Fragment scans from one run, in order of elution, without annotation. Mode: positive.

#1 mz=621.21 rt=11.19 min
m_z = { 225.99, 243.93, 360.02, 373.12, 376.14, 377.13, 378.09, 391.06, 392.08, 393.01, 490.19, 492.95, 515.20, 601.19, 602.17, 603.13, 621.10 };
y = { 1, 6, 1, 2, 3, 5, 5, 12, 14, 11, 1, 3, 1, 1, 18, 78, 100 };

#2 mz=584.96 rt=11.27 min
m_z = { 240.07, 242.88, 257.72, 321.08, 338.81, 343.15, 357.00, 357.67, 374.88, 384.81, 440.07, 468.05, 469.08, 471.98, 485.93, 489.76, 493.29, 549.81, 554.09, 567.06, 583.15, 585.04 };
y = { 5, 4, 11, 5, 11, 5, 37, 11, 30, 4, 8, 64, 4, 38, 9, 6, 5, 7, 4, 24, 6, 100 };

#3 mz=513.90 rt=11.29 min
m_z = { 186.64, 226.02, 253.89, 283.56, 310.12, 341.63, 343.96, 348.62, 354.77, 364.32, 364.94, 382.89, 398.62, 400.99, 414.94, 465.23, 469.32, 478.35, 495.98, 503.72, 506.96, 514.02 };
y = { 6, 3, 5, 5, 4, 2, 2, 2, 7, 2, 5, 100, 2, 6, 51, 3, 3, 2, 10, 4, 3, 77 };

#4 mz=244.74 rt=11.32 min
m_z = { 83.81, 100.60, 101.80, 128.80, 129.75, 146.74, 180.92, 208.79, 216.79, 225.19, 225.90, 226.86, 227.86, 231.47, 243.10, 244.93 };
y = { 6, 1, 3, 31, 2, 9, 2, 2, 11, 6, 100, 17, 4, 2, 1, 3 };

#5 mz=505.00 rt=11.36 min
m_z = { 148.74, 243.98, 285.81, 296.09, 310.00, 311.03, 312.60, 378.87, 382.74, 390.84, 403.83, 483.28, 487.80, 495.86, 505.18 };
y = { 3, 2, 6, 11, 100, 3, 1, 4, 1, 12, 12, 4, 16, 4, 7 };

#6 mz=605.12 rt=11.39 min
m_z = { 226.83, 228.87, 343.82, 359.84, 360.96, 440.81, 462.20, 489.06, 490.07, 586.08, 587.02, 603.47, 605.10 };
y = { 2, 3, 2, 9, 10, 2, 2, 91, 100, 3, 4, 6, 61 };

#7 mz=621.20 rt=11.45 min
m_z = { 243.88, 245.02, 372.73, 374.13, 374.89, 376.27, 377.98, 391.00, 392.08, 392.88, 490.12, 492.95, 601.14, 602.14, 603.17, 619.09, 621.15 };
y = { 6, 3, 2, 2, 3, 3, 6, 12, 15, 6, 2, 4, 2, 43, 77, 2, 100 };

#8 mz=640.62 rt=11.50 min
m_z = { 265.87, 284.12, 305.81, 351.83, 416.09, 470.09, 512.43, 513.09, 543.08, 578.24, 579.16, 597.05, 621.56, 623.12, 624.97, 640.36 };
y = { 3, 4, 1, 2, 1, 2, 3, 100, 4, 4, 2, 13, 3, 15, 3, 17 };

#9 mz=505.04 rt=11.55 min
m_z = { 278.62, 292.51, 310.05, 322.81, 332.18, 334.01, 360.87, 395.80, 413.99, 421.81, 428.01, 448.31, 460.80, 461.51, 465.49, 476.62, 482.52, 485.85, 487.01 };
y = { 63, 25, 25, 30, 37, 77, 53, 15, 12, 88, 25, 8, 34, 15, 100, 10, 54, 11, 19 };

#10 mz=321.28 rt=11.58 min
m_z = { 115.83, 147.58, 148.91, 204.73, 210.78, 226.20, 238.49, 255.21, 259.01, 264.32, 276.72, 278.23, 284.29, 296.57, 297.42, 302.96, 311.49, 312.11, 312.86, 313.69, 314.38, 321.30 };
y = { 3, 4, 3, 2, 3, 6, 2, 32, 8, 24, 2, 3, 3, 2, 6, 6, 6, 100, 98, 19, 6, 17 };

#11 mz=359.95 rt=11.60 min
m_z = { 131.79, 154.04, 162.36, 180.91, 200.68, 226.66, 228.21, 228.84, 229.56, 244.72, 310.31, 322.06, 322.79, 324.53, 332.00, 336.63, 341.88, 345.35, 350.85, 351.56, 352.88, 360.03 };
y = { 7, 5, 4, 9, 13, 3, 9, 100, 3, 7, 2, 6, 3, 6, 4, 3, 24, 9, 3, 5, 2, 14 };

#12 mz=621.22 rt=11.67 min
m_z = { 244.43, 373.99, 376.95, 377.97, 390.99, 392.12, 393.08, 470.36, 601.24, 602.24, 603.10, 621.17 };
y = { 3, 2, 4, 3, 11, 5, 5, 2, 3, 24, 51, 100 };

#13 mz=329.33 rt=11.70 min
m_z = { 208.90, 282.81, 319.73, 320.40, 321.15 };
y = { 1, 3, 1, 100, 30 };

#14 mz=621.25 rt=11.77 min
m_z = { 243.77, 263.31, 359.82, 373.68, 374.96, 376.26, 377.78, 390.98, 391.94, 393.00, 474.98, 491.92, 493.07, 534.11, 554.39, 557.44, 572.86, 601.10, 602.36, 603.12, 604.02, 621.16 };
y = { 2, 2, 2, 5, 7, 3, 13, 13, 7, 12, 4, 6, 6, 2, 1, 4, 2, 6, 21, 65, 2, 100 };

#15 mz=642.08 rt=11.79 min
m_z = { 197.72, 315.74, 326.95, 412.81, 439.16, 499.05, 509.75, 513.22, 514.13, 518.06, 526.41, 527.11, 545.23, 557.10, 596.19, 598.07, 607.04, 624.27, 625.16, 626.14, 633.23, 642.19 };
y = { 1, 1, 37, 1, 2, 4, 2, 7, 4, 1, 4, 15, 1, 2, 2, 5, 3, 8, 10, 1, 5, 100 };

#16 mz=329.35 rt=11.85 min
m_z = { 174.86, 198.67, 226.72, 244.13, 252.54, 253.77, 282.73, 306.28, 307.43, 311.96, 320.41, 321.14, 322.85, 328.97 };
y = { 1, 4, 2, 1, 3, 1, 1, 1, 5, 2, 100, 23, 5, 34 };

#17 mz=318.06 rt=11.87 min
m_z = { 146.80, 180.77, 199.99, 204.55, 216.90, 227.11, 235.99, 244.67, 250.54, 254.80, 256.11, 261.08, 261.76, 263.49, 282.46, 285.92, 287.54, 288.41, 301.09, 302.89, 309.14, 310.19 };
y = { 8, 7, 10, 7, 7, 8, 2, 14, 17, 35, 7, 10, 24, 81, 8, 100, 10, 19, 12, 9, 36, 25 };

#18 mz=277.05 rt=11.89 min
m_z = { 83.78, 101.48, 129.79, 130.92, 131.64, 146.49, 166.86, 182.88, 203.66, 208.12, 226.78, 237.42, 243.98, 244.95, 249.71, 253.87, 258.61, 263.01, 263.78, 268.10, 276.96 };
y = { 3, 10, 5, 2, 4, 41, 16, 3, 15, 18, 3, 13, 15, 6, 8, 6, 42, 20, 19, 100, 27 };

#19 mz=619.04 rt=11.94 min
m_z = { 225.82, 243.91, 244.94, 358.01, 372.94, 376.02, 390.99, 490.34, 491.00, 600.42, 601.10, 619.11 };
y = { 4, 8, 2, 1, 4, 14, 39, 1, 5, 1, 100, 86 };

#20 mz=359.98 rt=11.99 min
m_z = { 128.83, 131.21, 131.87, 153.06, 180.94, 200.62, 228.82, 244.77, 246.07, 283.83, 295.12, 309.83, 324.53, 327.38, 329.38, 336.79, 342.14, 342.96, 350.01, 351.08, 351.99, 359.87 };
y = { 6, 3, 9, 3, 15, 33, 100, 15, 3, 7, 8, 8, 34, 10, 6, 13, 41, 5, 7, 24, 8, 14 };

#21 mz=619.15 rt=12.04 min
m_z = { 225.90, 243.88, 328.02, 373.04, 375.92, 391.04, 473.04, 487.91, 491.02, 572.74, 583.15, 589.14, 601.08, 619.19 };
y = { 7, 10, 1, 4, 23, 32, 2, 3, 5, 1, 2, 1, 100, 97 };

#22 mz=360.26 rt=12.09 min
m_z = { 131.87, 180.92, 200.70, 201.81, 210.67, 228.78, 229.85, 244.71, 248.24, 294.15, 294.93, 295.55, 316.96, 324.67, 337.17, 337.89, 341.81, 342.90, 343.90, 345.17, 351.75, 359.96 };
y = { 16, 23, 13, 9, 8, 100, 19, 26, 7, 8, 29, 11, 14, 15, 11, 15, 38, 17, 6, 31, 37, 67 };

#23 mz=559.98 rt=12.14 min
m_z = { 168.60, 216.77, 230.93, 243.76, 244.82, 315.86, 384.91, 391.90, 412.84, 433.91, 473.10, 489.02, 496.38, 502.15, 515.52, 531.38, 541.90, 544.38, 548.82, 550.21, 560.00 };
y = { 3, 1, 2, 3, 32, 27, 2, 100, 6, 3, 3, 2, 2, 3, 1, 1, 12, 2, 2, 1, 21 };

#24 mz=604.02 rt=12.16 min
m_z = { 226.81, 229.02, 260.42, 262.84, 325.23, 326.03, 344.13, 359.96, 377.57, 395.62, 398.85, 406.42, 418.06, 441.01, 460.95, 470.00, 488.38, 489.01, 571.83, 584.13, 585.87, 604.17 };
y = { 1, 1, 2, 2, 2, 2, 2, 5, 1, 1, 1, 2, 1, 2, 6, 1, 3, 100, 1, 3, 11, 30 };

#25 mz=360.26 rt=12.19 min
m_z = { 162.51, 180.90, 200.94, 225.91, 228.81, 229.86, 244.82, 246.53, 247.72, 285.87, 295.07, 307.20, 310.41, 324.14, 324.77, 329.98, 336.02, 341.97, 344.92, 350.15, 351.65, 359.90 };
y = { 18, 11, 36, 11, 100, 17, 42, 8, 13, 16, 82, 23, 8, 16, 8, 29, 13, 30, 39, 14, 65, 87 };

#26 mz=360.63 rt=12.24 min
m_z = { 128.89, 200.56, 213.17, 228.69, 229.73, 231.88, 244.73, 272.94, 286.08, 295.06, 296.06, 299.79, 304.41, 310.43, 324.60, 326.05, 327.44, 336.67, 341.77, 343.04, 344.90, 351.68 };
y = { 7, 23, 5, 98, 30, 5, 33, 7, 15, 100, 8, 10, 7, 7, 20, 8, 15, 14, 16, 6, 47, 47 };

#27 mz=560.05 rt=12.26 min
m_z = { 216.80, 244.85, 315.81, 391.28, 391.92, 412.92, 442.80, 443.92, 488.92, 512.14, 527.96, 529.63, 541.66, 550.38, 560.01 };
y = { 2, 27, 33, 1, 100, 3, 1, 1, 6, 1, 2, 4, 10, 2, 13 };

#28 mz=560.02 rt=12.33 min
m_z = { 216.93, 244.82, 287.87, 315.28, 315.90, 374.03, 391.05, 391.91, 412.86, 433.52, 488.95, 490.27, 541.96, 560.04 };
y = { 1, 26, 2, 2, 24, 1, 1, 100, 2, 2, 3, 1, 9, 12 };

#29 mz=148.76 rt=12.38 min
m_z = { 72.82, 78.74, 101.56, 102.63, 116.57, 120.77, 129.71, 130.49, 133.39, 134.48, 138.69, 148.74 };
y = { 3, 3, 5, 4, 100, 10, 6, 5, 2, 50, 3, 50 };

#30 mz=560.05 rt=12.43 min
m_z = { 244.25, 244.85, 315.87, 391.14, 391.89, 412.95, 488.95, 542.00, 559.99 };
y = { 1, 22, 23, 1, 100, 6, 3, 5, 19 };

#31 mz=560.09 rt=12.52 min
m_z = { 168.78, 244.82, 287.65, 315.91, 391.89, 392.94, 412.88, 488.92, 541.97, 560.05 };
y = { 1, 22, 1, 19, 100, 1, 5, 4, 8, 18 };

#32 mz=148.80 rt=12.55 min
m_z = { 85.01, 102.53, 116.58, 119.93, 120.65, 129.53, 130.67, 133.27, 134.40, 148.81 };
y = { 3, 4, 100, 2, 14, 7, 11, 5, 49, 54 };

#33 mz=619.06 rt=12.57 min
m_z = { 198.99, 208.96, 225.61, 243.55, 313.66, 357.52, 372.95, 375.94, 389.55, 391.01, 414.65, 472.96, 474.45, 487.91, 490.30, 491.06, 529.85, 564.86, 601.05, 609.78, 615.24, 619.14 };
y = { 3, 2, 2, 7, 2, 1, 15, 30, 10, 48, 9, 3, 11, 7, 6, 2, 3, 4, 100, 11, 4, 94 };

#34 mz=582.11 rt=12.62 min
m_z = { 324.14, 338.85, 435.97, 452.92, 453.88, 469.95, 470.72, 471.43, 479.96, 484.53, 485.67, 487.71, 512.57, 535.01, 535.95, 537.00, 553.42, 564.10, 565.09, 572.40, 580.28, 582.11 };
y = { 1, 1, 3, 3, 1, 1, 1, 3, 1, 1, 1, 1, 1, 1, 1, 1, 1, 23, 12, 1, 1, 100 };

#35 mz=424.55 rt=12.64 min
m_z = { 168.95, 196.62, 210.72, 228.96, 249.03, 292.01, 307.51, 312.02, 325.99, 329.77, 344.01, 350.59, 358.84, 360.35, 366.55, 370.46, 371.09, 401.97, 405.53, 406.87, 407.76, 415.09 };
y = { 6, 14, 16, 15, 6, 10, 10, 5, 100, 23, 6, 10, 25, 8, 8, 12, 4, 4, 29, 4, 5, 28 };

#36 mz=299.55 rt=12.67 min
m_z = { 101.64, 115.94, 129.81, 168.66, 225.92, 228.17, 233.56, 238.50, 242.82, 243.79, 252.37, 275.67, 276.67, 282.28, 284.22, 285.08, 286.03, 286.88, 288.31, 290.38, 291.90, 299.62 };
y = { 8, 3, 6, 2, 4, 9, 4, 2, 9, 18, 2, 2, 83, 6, 30, 66, 7, 3, 16, 100, 31, 7 };

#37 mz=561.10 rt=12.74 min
m_z = { 244.90, 245.88, 315.92, 316.85, 391.95, 393.00, 413.77, 541.99, 543.10, 561.05 };
y = { 21, 5, 28, 7, 100, 58, 3, 11, 6, 32 };

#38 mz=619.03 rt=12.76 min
m_z = { 211.84, 225.77, 228.76, 243.92, 244.73, 297.45, 373.02, 376.11, 391.03, 392.67, 406.40, 410.71, 453.69, 488.28, 491.07, 505.23, 531.78, 575.16, 578.28, 600.98, 613.00, 619.19 };
y = { 4, 4, 4, 5, 9, 2, 20, 34, 60, 1, 7, 4, 7, 4, 9, 1, 4, 3, 6, 56, 10, 100 };

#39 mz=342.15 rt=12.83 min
m_z = { 119.98, 131.79, 182.66, 210.72, 228.23, 228.88, 276.91, 295.44, 296.21, 299.57, 313.44, 321.70, 324.00, 327.57, 332.53, 341.96 };
y = { 1, 4, 7, 100, 2, 72, 1, 1, 1, 2, 3, 1, 7, 1, 2, 52 };

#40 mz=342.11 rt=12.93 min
m_z = { 125.58, 131.68, 154.46, 182.81, 210.05, 210.75, 228.81, 313.56, 323.82, 328.74, 342.05 };
y = { 1, 2, 2, 14, 1, 100, 68, 2, 4, 3, 38 };

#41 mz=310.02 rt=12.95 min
m_z = { 103.68, 104.78, 146.76, 172.50, 180.86, 200.75, 222.80, 228.77, 243.86, 244.54, 245.81, 249.94, 265.22, 265.87, 278.60, 284.45, 286.04, 292.42, 300.96, 301.78, 308.35, 310.10 };
y = { 65, 4, 11, 16, 7, 12, 2, 12, 20, 41, 5, 4, 5, 21, 9, 11, 100, 3, 37, 39, 14, 24 };

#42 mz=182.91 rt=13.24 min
m_z = { 126.59, 153.75, 154.66, 164.77, 182.75 };
y = { 13, 2, 100, 1, 16 };

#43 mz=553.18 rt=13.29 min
m_z = { 210.89, 211.75, 228.83, 265.84, 266.80, 283.74, 291.83, 306.85, 307.91, 308.94, 324.92, 325.86, 326.85, 342.83, 343.99, 404.96, 421.89, 439.89, 517.94, 534.94, 536.05, 553.08 };
y = { 3, 8, 3, 1, 2, 1, 1, 2, 2, 3, 47, 22, 2, 52, 1, 2, 3, 20, 2, 4, 8, 100 };

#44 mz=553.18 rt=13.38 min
m_z = { 210.81, 211.80, 228.95, 266.66, 283.57, 307.00, 307.86, 308.84, 324.94, 325.88, 342.22, 342.90, 404.80, 421.87, 439.96, 440.91, 507.13, 518.05, 535.11, 536.05, 536.93, 553.11 };
y = { 2, 3, 2, 3, 2, 3, 4, 3, 41, 21, 1, 45, 2, 3, 20, 2, 1, 2, 6, 6, 2, 100 };

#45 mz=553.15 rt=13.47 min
m_z = { 194.86, 210.92, 211.78, 228.83, 266.72, 283.69, 307.10, 308.01, 308.92, 324.93, 325.84, 342.89, 404.89, 421.95, 423.08, 439.95, 508.19, 518.06, 535.12, 535.99, 537.21, 553.07 };
y = { 1, 2, 4, 3, 2, 2, 2, 3, 3, 57, 21, 64, 2, 2, 1, 21, 1, 1, 6, 9, 1, 100 };

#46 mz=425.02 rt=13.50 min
m_z = { 196.96, 210.05, 210.72, 214.79, 248.95, 281.75, 309.81, 311.85, 374.49, 388.44, 424.97 };
y = { 1, 1, 13, 6, 1, 2, 100, 6, 1, 2, 11 };

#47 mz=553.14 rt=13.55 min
m_z = { 194.88, 211.01, 211.87, 228.94, 266.69, 296.79, 307.22, 307.97, 308.89, 324.86, 325.85, 342.88, 405.09, 421.95, 422.81, 438.14, 439.95, 507.89, 518.04, 535.16, 536.06, 553.11 };
y = { 2, 4, 5, 3, 5, 1, 4, 1, 4, 58, 28, 69, 2, 4, 1, 1, 30, 2, 1, 6, 9, 100 };

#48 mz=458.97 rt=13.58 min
m_z = { 168.69, 196.78, 262.91, 287.96, 293.75, 359.96, 395.15, 441.05, 459.05 };
y = { 4, 34, 25, 1, 3, 100, 1, 2, 4 };

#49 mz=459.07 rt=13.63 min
m_z = { 168.77, 196.75, 262.86, 293.85, 342.22, 358.74, 359.93, 364.47, 412.77, 440.89, 450.35, 458.89 };
y = { 4, 43, 35, 6, 1, 1, 100, 2, 1, 6, 3, 8 };

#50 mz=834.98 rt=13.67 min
m_z = { 342.84, 428.75, 470.64, 544.11, 578.00, 599.18, 605.06, 619.00, 667.02, 672.44, 678.86, 683.22, 690.50, 704.54, 757.23, 786.28, 798.84, 806.15, 817.24, 825.76, 826.50 };
y = { 8, 12, 7, 5, 33, 5, 19, 4, 21, 35, 20, 7, 23, 100, 19, 14, 13, 12, 49, 14, 5 };

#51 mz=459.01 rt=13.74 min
m_z = { 168.67, 196.70, 245.11, 262.88, 293.89, 359.30, 359.99, 441.00, 453.91, 458.94 };
y = { 4, 33, 1, 39, 6, 5, 100, 4, 2, 6 };

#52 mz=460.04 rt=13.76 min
m_z = { 168.65, 195.92, 196.76, 197.73, 262.93, 263.98, 293.83, 359.99, 361.01, 382.98, 442.24, 458.32, 460.03 };
y = { 8, 3, 55, 7, 64, 6, 9, 100, 41, 4, 3, 5, 7 };

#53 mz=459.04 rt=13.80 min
m_z = { 168.71, 196.73, 262.83, 293.86, 359.95, 378.97, 440.85, 458.96 };
y = { 5, 36, 32, 4, 100, 3, 3, 12 };

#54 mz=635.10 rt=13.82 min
m_z = { 295.92, 313.22, 313.95, 315.62, 418.82, 426.85, 487.83, 577.68, 590.88, 593.20, 595.04, 598.92, 604.51, 607.28, 612.68, 614.61, 617.03, 635.11 };
y = { 3, 2, 40, 1, 6, 15, 8, 1, 2, 2, 2, 2, 2, 2, 3, 2, 100, 10 };

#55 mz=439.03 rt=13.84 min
m_z = { 182.69, 209.85, 210.73, 228.86, 284.91, 307.77, 325.90, 342.15, 420.98, 427.06, 429.38, 431.13, 438.87 };
y = { 9, 2, 53, 17, 1, 4, 100, 1, 3, 1, 1, 1, 12 };

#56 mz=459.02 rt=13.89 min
m_z = { 168.77, 196.72, 262.89, 293.83, 359.24, 359.95, 412.74, 440.93, 450.28, 459.02 };
y = { 5, 39, 33, 5, 2, 100, 1, 4, 2, 15 };

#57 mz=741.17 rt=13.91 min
m_z = { 229.89, 337.03, 364.95, 423.04, 440.02, 466.92, 484.09, 494.08, 497.05, 512.05, 594.13, 609.03, 627.13, 706.24, 723.18, 724.16, 741.17 };
y = { 2, 1, 3, 1, 1, 1, 6, 1, 6, 44, 4, 3, 2, 2, 5, 51, 100 };

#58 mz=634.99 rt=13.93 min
m_z = { 313.27, 313.95, 418.97, 426.96, 439.35, 487.75, 503.59, 571.17, 572.94, 598.90, 617.01, 626.07, 629.25, 635.16 };
y = { 1, 31, 4, 24, 1, 4, 1, 2, 1, 7, 100, 3, 1, 10 };

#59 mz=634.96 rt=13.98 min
m_z = { 216.77, 280.00, 295.88, 313.90, 408.89, 418.74, 426.95, 487.91, 521.02, 591.14, 598.91, 616.46, 617.07, 635.15 };
y = { 2, 1, 3, 28, 1, 6, 28, 4, 1, 1, 3, 1, 100, 4 };

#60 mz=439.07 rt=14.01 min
m_z = { 182.72, 210.72, 228.85, 307.85, 323.80, 325.17, 325.92, 393.14, 420.89, 439.01 };
y = { 5, 54, 19, 3, 16, 1, 100, 2, 3, 14 };

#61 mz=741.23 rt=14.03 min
m_z = { 229.85, 336.93, 365.01, 440.05, 466.95, 484.11, 494.04, 497.09, 512.06, 512.97, 594.10, 609.06, 627.32, 706.22, 723.21, 724.21, 741.17 };
y = { 2, 1, 3, 1, 2, 7, 1, 6, 42, 1, 3, 3, 2, 1, 5, 38, 100 };

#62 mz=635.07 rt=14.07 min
m_z = { 295.88, 308.00, 313.20, 313.89, 409.14, 418.84, 426.91, 487.14, 487.78, 571.03, 599.02, 600.94, 616.41, 617.05, 635.25 };
y = { 5, 1, 5, 36, 2, 6, 34, 2, 5, 1, 4, 1, 4, 100, 4 };

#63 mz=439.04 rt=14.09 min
m_z = { 182.70, 210.10, 210.71, 228.84, 307.84, 323.84, 325.29, 325.93, 420.89, 438.98 };
y = { 7, 1, 50, 18, 2, 15, 3, 100, 7, 12 };

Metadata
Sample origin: Pseudomonas aeruginosa
Instrument: LCQ Advantage
Strain: PA14
Treatment: taurolithocholic acid (TLCA)
Title: Biofilm inhibitor taurolithocholic acid alters colony morphology, specialized metabolism, and virulence of Pseudomonas aeruginosa
Tags: Bile acids, biofilms, taurolithocholic acid
